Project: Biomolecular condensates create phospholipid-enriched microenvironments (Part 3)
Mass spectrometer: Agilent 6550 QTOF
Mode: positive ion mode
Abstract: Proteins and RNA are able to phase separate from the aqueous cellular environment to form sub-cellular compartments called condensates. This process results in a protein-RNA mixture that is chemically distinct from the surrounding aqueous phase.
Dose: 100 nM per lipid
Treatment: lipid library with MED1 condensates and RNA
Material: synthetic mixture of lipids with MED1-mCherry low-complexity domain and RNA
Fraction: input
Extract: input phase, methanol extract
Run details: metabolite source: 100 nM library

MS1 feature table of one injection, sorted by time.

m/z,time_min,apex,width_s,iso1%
263.236,1.58,2.2e4,5,-
239.209,1.58,2.1e4,6,-
270.243,1.58,1.2e4,7,-
259.202,1.58,1.1e4,6,-
330.032,1.59,4.9e4,7,-
223.205,1.59,3.0e4,58,-
349.293,1.59,2.2e4,10,-
255.203,1.59,2.1e4,5,-
268.226,1.59,1.9e4,10,-
930.191,1.59,1.6e4,6,-
342.300,1.59,1.5e4,8,-
199.168,1.59,1.4e4,8,-
595.422,1.59,1.4e4,7,-
121.051,1.59,1.4e4,9,-
341.270,1.59,1.3e4,7,-
638.101,1.59,1.2e4,4,-
372.273,1.59,1.1e4,4,-
151.110,1.59,8.9e3,5,-
382.295,1.61,3.8e4,8,-
95.085,1.61,3.0e4,15,-
175.148,1.61,2.9e4,13,-
364.285,1.61,2.6e4,10,-
109.100,1.61,2.4e4,17,-
213.185,1.61,1.8e4,10,-
307.298,1.61,1.5e4,8,-
121.100,1.61,1.3e4,9,-
336.205,1.61,1.2e4,5,-
167.106,1.61,1.2e4,7,-
229.145,1.61,1.2e4,7,-
320.206,1.61,1.0e4,4,-
185.153,1.61,1.0e4,6,-
252.238,1.61,9.9e3,4,-
207.137,1.61,9.0e3,7,-
444.379,1.63,4.7e4,22,28
388.339,1.63,3.4e4,7,32
123.080,1.63,3.0e4,12,-
250.178,1.63,2.7e4,7,-
443.336,1.63,2.4e4,4,-
422.348,1.63,2.1e4,5,-
268.191,1.63,2.0e4,5,-
97.064,1.63,1.7e4,13,-
212.168,1.63,1.6e4,9,-
211.133,1.63,1.6e4,8,-
370.258,1.63,1.5e4,8,-
230.174,1.63,1.4e4,7,-
171.138,1.63,1.4e4,8,-
284.223,1.63,1.3e4,4,-
406.292,1.63,1.3e4,7,-
238.218,1.63,1.3e4,6,-
355.285,1.63,1.3e4,5,-
123.116,1.63,1.3e4,7,-
285.240,1.63,1.3e4,5,-
149.059,1.63,1.3e4,5,-
346.269,1.63,1.2e4,7,-
282.206,1.63,1.2e4,5,-
111.044,1.63,1.2e4,6,-
137.095,1.63,1.2e4,7,-
141.090,1.63,1.1e4,7,-
277.246,1.63,1.1e4,6,-
197.117,1.63,1.1e4,5,-
199.134,1.63,1.0e4,5,-
221.188,1.63,1.0e4,5,-
227.128,1.63,1.0e4,6,-
215.128,1.63,9.7e3,7,-
165.091,1.63,9.4e3,4,-
259.157,1.63,9.2e3,5,-
168.102,1.63,9.1e3,5,-
222.120,1.63,9.1e3,4,-
275.164,1.63,9.1e3,4,-
265.182,1.63,8.7e3,7,-
221.152,1.63,8.4e3,6,-
318.192,1.63,8.3e3,7,-
260.165,1.64,4.8e4,8,-
357.168,1.64,4.8e4,4,-
272.222,1.64,4.1e4,11,26
608.475,1.64,3.8e4,4,-
415.242,1.64,3.3e4,5,-
408.308,1.64,3.2e4,17,-
317.056,1.64,2.8e4,11,-
392.314,1.64,2.5e4,10,-
428.383,1.64,2.4e4,9,-
307.201,1.64,2.3e4,7,-
239.162,1.64,2.2e4,14,-
269.211,1.64,2.2e4,8,-
309.208,1.64,2.2e4,9,-
270.207,1.64,2.1e4,6,-
276.160,1.64,2.0e4,5,-
332.184,1.64,1.9e4,7,-
89.070,1.64,1.7e4,9,-
314.269,1.64,1.6e4,7,-
267.159,1.64,1.6e4,8,-
380.278,1.64,1.6e4,8,-
169.086,1.64,1.6e4,8,-
197.154,1.64,1.6e4,8,-
223.168,1.64,1.5e4,8,-
354.285,1.64,1.5e4,4,-
183.101,1.64,1.4e4,7,-
286.242,1.64,1.4e4,6,-
323.186,1.64,1.4e4,7,-
302.196,1.64,1.4e4,6,-
264.195,1.64,1.4e4,6,-
342.227,1.64,1.4e4,7,-
236.128,1.64,1.4e4,6,-
299.221,1.64,1.4e4,6,-
179.142,1.64,1.3e4,6,-
253.179,1.64,1.3e4,7,-
183.137,1.64,1.3e4,6,-
251.199,1.64,1.2e4,7,-
271.226,1.64,1.2e4,6,-
327.253,1.64,1.2e4,6,-
155.106,1.64,1.1e4,6,-
246.172,1.64,1.1e4,5,-
153.091,1.64,1.1e4,7,-
269.174,1.64,1.1e4,6,-
111.080,1.64,1.1e4,7,-
222.148,1.64,1.0e4,7,-
300.255,1.64,1.0e4,6,-
252.196,1.64,9.8e3,5,-
193.122,1.64,9.6e3,6,-
253.143,1.64,9.4e3,5,-
344.279,1.64,9.1e3,4,-
195.102,1.64,8.9e3,4,-
241.144,1.64,8.5e3,6,-
223.133,1.64,8.3e3,6,-
283.060,1.66,4.4e4,5,-
580.442,1.66,4.3e4,4,-
256.191,1.66,3.0e4,6,-
241.182,1.66,2.0e4,9,-
773.589,1.66,2.0e4,8,66
238.179,1.66,2.0e4,6,-
300.218,1.66,2.0e4,5,-
629.152,1.66,2.0e4,13,-
313.162,1.66,1.8e4,5,-
271.197,1.66,1.8e4,4,-
292.226,1.66,1.7e4,10,-
284.186,1.66,1.5e4,4,-
398.288,1.66,1.4e4,8,-
210.185,1.66,1.4e4,6,-
416.302,1.66,1.4e4,5,-
457.302,1.66,1.3e4,8,-
314.236,1.66,1.2e4,6,-
442.365,1.66,1.1e4,8,-
328.212,1.66,9.8e3,5,-
278.177,1.66,9.7e3,5,-
298.202,1.66,9.4e3,6,-
341.195,1.66,8.9e3,6,-
422.283,1.66,8.3e3,4,-
360.042,1.68,4.7e4,6,-
210.042,1.68,4.6e4,4,-
286.203,1.68,1.8e4,5,-
423.355,1.68,1.6e4,4,-
278.210,1.68,1.3e4,8,-
365.289,1.68,1.1e4,6,-
402.321,1.69,3.7e4,6,-
172.097,1.69,3.0e4,59,-
272.187,1.69,3.0e4,32,-
721.094,1.71,4.5e4,4,-
240.196,1.73,4.3e4,11,-
189.087,1.73,3.4e4,25,-
686.543,1.73,3.2e4,6,-
224.165,1.73,2.9e4,23,-
396.395,1.73,1.8e4,9,-
678.478,1.74,3.4e4,5,-
281.248,1.74,3.1e4,40,-
177.088,1.74,2.0e4,34,-
903.398,1.74,1.7e4,21,-
243.206,1.76,3.1e4,4,-
672.525,1.76,2.9e4,5,-
241.187,1.76,2.1e4,4,-
887.375,1.76,1.6e4,23,-
263.235,1.79,1.8e4,7,-
150.988,1.81,3.7e4,15,-
716.552,1.81,2.1e4,4,-
708.490,1.83,2.9e4,5,-
301.210,1.83,2.1e4,23,-
788.609,1.84,4.1e4,7,52
590.207,1.84,2.2e4,6,-
573.180,1.84,1.8e4,8,-
292.115,1.86,2.5e4,33,-
314.096,1.86,1.6e4,30,-
329.096,1.88,2.8e4,30,-
159.076,1.88,2.5e4,28,-
352.232,1.88,2.0e4,43,-
143.080,1.88,1.1e4,7,-
372.238,1.88,1.1e4,40,-
688.521,1.89,3.7e4,10,42
187.072,1.89,3.5e4,24,-
89.034,1.89,3.0e4,57,-
172.134,1.89,1.4e4,15,-
196.046,1.89,1.3e4,8,-
192.070,1.91,1.5e4,8,-
330.259,1.91,1.4e4,10,-
242.034,1.91,1.4e4,6,-
393.058,1.91,1.2e4,4,-
134.081,1.91,1.1e4,7,-
268.067,1.93,3.3e4,13,-
371.075,1.93,2.4e4,12,-
222.120,1.93,2.2e4,25,-
300.094,1.93,2.1e4,10,-
192.086,1.93,2.0e4,11,-
235.169,1.93,1.3e4,30,-
261.241,1.93,1.2e4,36,-
155.106,1.93,1.0e4,31,-
235.131,1.93,8.8e3,30,-
321.130,1.94,4.2e4,30,-
255.159,1.94,4.1e4,23,28
227.164,1.94,3.7e4,11,-
131.081,1.94,3.2e4,25,-
237.221,1.94,2.9e4,41,-
325.273,1.94,2.1e4,53,-
277.249,1.94,2.0e4,26,-
217.107,1.94,2.0e4,26,-
370.224,1.94,2.0e4,6,-
229.143,1.94,1.9e4,33,-
329.269,1.94,1.9e4,23,-
278.181,1.94,1.9e4,32,-
629.152,1.94,1.8e4,11,-
416.215,1.94,1.8e4,33,-
161.096,1.94,1.6e4,25,-
121.051,1.94,1.5e4,45,-
338.234,1.94,1.5e4,24,-
220.143,1.94,1.3e4,11,-
335.231,1.94,1.2e4,34,-
269.139,1.94,1.2e4,26,-
327.078,1.94,1.2e4,25,-
270.171,1.94,1.1e4,23,-
281.176,1.94,1.0e4,10,-
371.314,1.96,3.2e4,55,-
273.172,1.96,2.7e4,26,-
279.160,1.96,2.7e4,18,-
149.060,1.96,2.4e4,23,-
327.289,1.96,2.3e4,53,-
332.185,1.96,2.1e4,8,-
355.321,1.96,2.0e4,49,-
309.171,1.96,2.0e4,52,-
492.390,1.96,2.0e4,19,-
199.170,1.96,1.7e4,40,-
288.209,1.96,1.7e4,7,-
199.133,1.96,1.7e4,43,-
256.263,1.96,1.6e4,14,-
325.309,1.96,1.6e4,46,-
341.271,1.96,1.6e4,44,-
243.197,1.96,1.5e4,34,-
169.086,1.96,1.5e4,33,-
215.127,1.96,1.4e4,28,-
275.163,1.96,1.3e4,24,-
249.221,1.96,1.3e4,30,-
185.117,1.96,1.2e4,25,-
265.252,1.96,1.2e4,39,-
205.086,1.96,1.2e4,38,-
242.215,1.96,1.2e4,25,-
202.144,1.96,1.1e4,24,-
752.516,1.96,1.1e4,7,-
179.107,1.96,1.1e4,39,-
300.220,1.96,1.1e4,30,-
241.145,1.96,1.1e4,37,-
193.122,1.96,1.0e4,31,-
279.268,1.96,1.0e4,11,-
125.069,1.96,1.0e4,14,-
145.098,1.96,1.0e4,7,-
123.044,1.96,9.6e3,25,-
319.294,1.96,9.6e3,6,-
317.284,1.96,9.4e3,6,-
279.197,1.96,8.9e3,11,-
323.257,1.96,8.5e3,6,-
304.211,1.96,8.2e3,11,-
269.247,1.98,4.2e4,26,26
241.216,1.98,4.0e4,22,-
255.231,1.98,3.9e4,23,-
269.211,1.98,3.8e4,34,29
255.195,1.98,3.8e4,32,-
353.233,1.98,3.7e4,34,-
241.183,1.98,3.6e4,24,-
335.330,1.98,3.6e4,18,-
266.175,1.98,3.4e4,13,-
391.284,1.98,3.3e4,35,-
173.082,1.98,3.3e4,22,-
313.162,1.98,3.2e4,12,-
307.299,1.98,3.1e4,17,-
260.183,1.98,3.1e4,33,-
297.278,1.98,2.9e4,37,-
299.258,1.98,2.9e4,59,-
213.183,1.98,2.9e4,37,-
283.226,1.98,2.9e4,47,-
195.137,1.98,2.9e4,30,-
285.243,1.98,2.9e4,35,-
311.256,1.98,2.9e4,61,-
291.263,1.98,2.6e4,33,-
213.149,1.98,2.5e4,38,-
285.207,1.98,2.5e4,38,-
257.177,1.98,2.4e4,29,-
271.227,1.98,2.4e4,33,-
243.159,1.98,2.3e4,29,-
263.232,1.98,2.3e4,31,-
299.223,1.98,2.2e4,43,-
311.295,1.98,2.1e4,45,-
342.226,1.98,2.1e4,53,-
246.171,1.98,2.1e4,31,-
370.259,1.98,2.1e4,52,-
339.288,1.98,2.0e4,29,-
203.106,1.98,2.0e4,22,-
238.179,1.98,1.8e4,24,-
301.238,1.98,1.8e4,27,-
267.160,1.98,1.7e4,30,-
314.272,1.98,1.6e4,45,-
259.157,1.98,1.6e4,31,-
199.096,1.98,1.6e4,27,-
355.286,1.98,1.6e4,45,-
286.240,1.98,1.6e4,31,-
239.199,1.98,1.5e4,34,-
363.362,1.98,1.5e4,16,-
354.285,1.98,1.4e4,42,-
289.247,1.98,1.4e4,23,-
279.230,1.98,1.4e4,34,-
197.118,1.98,1.4e4,41,-
227.129,1.98,1.2e4,42,-
358.297,1.98,1.2e4,40,-
216.125,1.98,1.2e4,24,-
295.262,1.98,1.2e4,39,-
258.173,1.98,1.2e4,40,-
186.077,1.98,1.2e4,18,-
273.221,1.98,1.2e4,15,-
332.243,1.98,1.1e4,30,-
195.102,1.98,1.1e4,28,-
213.113,1.98,1.1e4,34,-
355.231,1.98,1.1e4,37,-
183.137,1.98,1.0e4,8,-
201.111,1.98,1.0e4,30,-
388.305,1.98,1.0e4,36,-
286.205,1.98,1.0e4,30,-
284.227,1.98,9.9e3,23,-
269.176,1.98,9.9e3,28,-
207.136,1.98,9.8e3,20,-
367.320,1.98,9.8e3,36,-
275.256,1.98,9.8e3,17,-
383.318,1.98,9.7e3,15,-
200.130,1.98,9.4e3,9,-
246.195,1.98,9.0e3,12,-
306.204,1.98,8.3e3,8,-
173.132,1.98,8.0e3,6,-
328.253,1.98,8.0e3,17,-
363.253,1.98,7.9e3,10,-
165.054,1.99,4.2e4,31,-
313.273,1.99,3.5e4,64,-
297.242,1.99,3.2e4,50,28
258.209,1.99,2.9e4,27,-
283.263,1.99,2.8e4,38,30
271.191,1.99,2.4e4,36,-
432.239,1.99,2.4e4,38,-
267.195,1.99,2.0e4,43,-
349.346,1.99,1.8e4,47,-
181.122,1.99,1.8e4,30,-
111.044,1.99,1.7e4,21,-
167.106,1.99,1.7e4,31,-
171.137,1.99,1.7e4,50,-
183.101,1.99,1.6e4,28,-
211.132,1.99,1.6e4,44,-
302.240,1.99,1.6e4,36,-
155.071,1.99,1.6e4,18,-
369.336,1.99,1.5e4,43,-
342.304,1.99,1.4e4,43,-
242.178,1.99,1.4e4,26,-
232.155,1.99,1.4e4,12,-
225.184,1.99,1.4e4,43,-
197.153,1.99,1.4e4,43,-
219.104,1.99,1.3e4,26,-
374.291,1.99,1.3e4,39,-
265.214,1.99,1.3e4,40,-
309.280,1.99,1.2e4,34,-
322.295,1.99,1.2e4,30,-
232.119,1.99,1.2e4,24,-
254.141,1.99,1.1e4,40,-
186.113,1.99,1.1e4,17,-
185.154,1.99,1.1e4,35,-
163.146,1.99,1.0e4,18,-
303.269,1.99,9.8e3,6,-
127.050,1.99,9.3e3,6,-
223.129,1.99,8.9e3,14,-
119.085,1.99,8.9e3,11,-
397.332,1.99,8.7e3,35,-
207.065,2.01,2.9e4,52,-
313.237,2.01,2.4e4,59,-
311.297,2.01,2.0e4,14,-
223.168,2.01,1.9e4,31,-
367.991,2.01,1.8e4,46,-
421.335,2.01,1.8e4,33,-
267.229,2.01,1.7e4,37,-
307.202,2.01,1.7e4,32,-
372.316,2.01,1.5e4,43,-
253.179,2.01,1.4e4,33,-
369.302,2.01,1.4e4,39,-
300.256,2.01,1.3e4,43,-
346.260,2.01,1.3e4,40,-
165.090,2.01,1.3e4,29,-
385.330,2.01,1.3e4,40,-
252.158,2.01,1.2e4,19,-
283.189,2.01,1.2e4,24,-
298.201,2.01,1.1e4,38,-
181.159,2.01,1.1e4,24,-
359.254,2.01,1.1e4,13,-
